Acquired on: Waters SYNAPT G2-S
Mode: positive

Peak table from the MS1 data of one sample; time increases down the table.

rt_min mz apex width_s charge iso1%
16.32 877.726 8.2e4 19 1 69
16.32 912.787 2.3e4 15 1 49
16.32 736.753 2.0e4 8 - -
16.32 780.780 1.6e4 8 - -
16.36 808.739 4.4e6 12 1 54
16.36 813.694 4.4e5 12 1 63
16.36 829.669 2.8e5 12 1 46
16.36 893.699 6.1e4 19 1 60
16.36 832.675 3.6e4 19 - -
16.36 910.795 3.5e4 10 - -
16.36 589.592 3.4e4 12 1 44
16.36 941.658 1.7e4 77 - -
16.39 808.859 8.1e4 10 - -
16.39 355.070 5.8e4 8 - -
16.39 281.051 4.3e4 8 - -
16.39 341.018 3.5e4 8 - -
16.43 834.755 4.3e6 12 1 56
16.43 839.710 3.9e5 12 1 53
16.43 855.684 2.5e5 12 1 56
16.43 563.576 2.5e4 12 - -
16.43 300.145 2.0e4 307 - -
16.43 927.805 1.9e4 17 - -
16.43 745.706 1.7e4 12 1 54
16.46 860.770 1.4e6 13 1 58
16.46 907.710 2.0e4 13 1 52
16.46 495.476 1.8e4 19 - -
16.50 796.739 4.1e6 11 1 53
16.50 523.472 3.1e5 11 1 34
16.50 801.694 2.9e5 11 1 52
16.50 817.668 2.0e5 11 1 54
16.50 865.725 1.7e5 11 1 51
16.50 881.697 9.7e4 13 1 71
16.50 891.737 3.7e4 13 1 68
16.50 912.799 3.0e4 17 - -
16.53 822.754 7.0e6 11 1 55
16.53 827.710 6.2e5 11 1 56
16.53 843.683 4.2e5 11 1 61
16.53 886.785 2.5e5 13 1 62
16.53 550.491 1.2e5 32 - -
16.53 1033.862 8.6e4 17 1 67
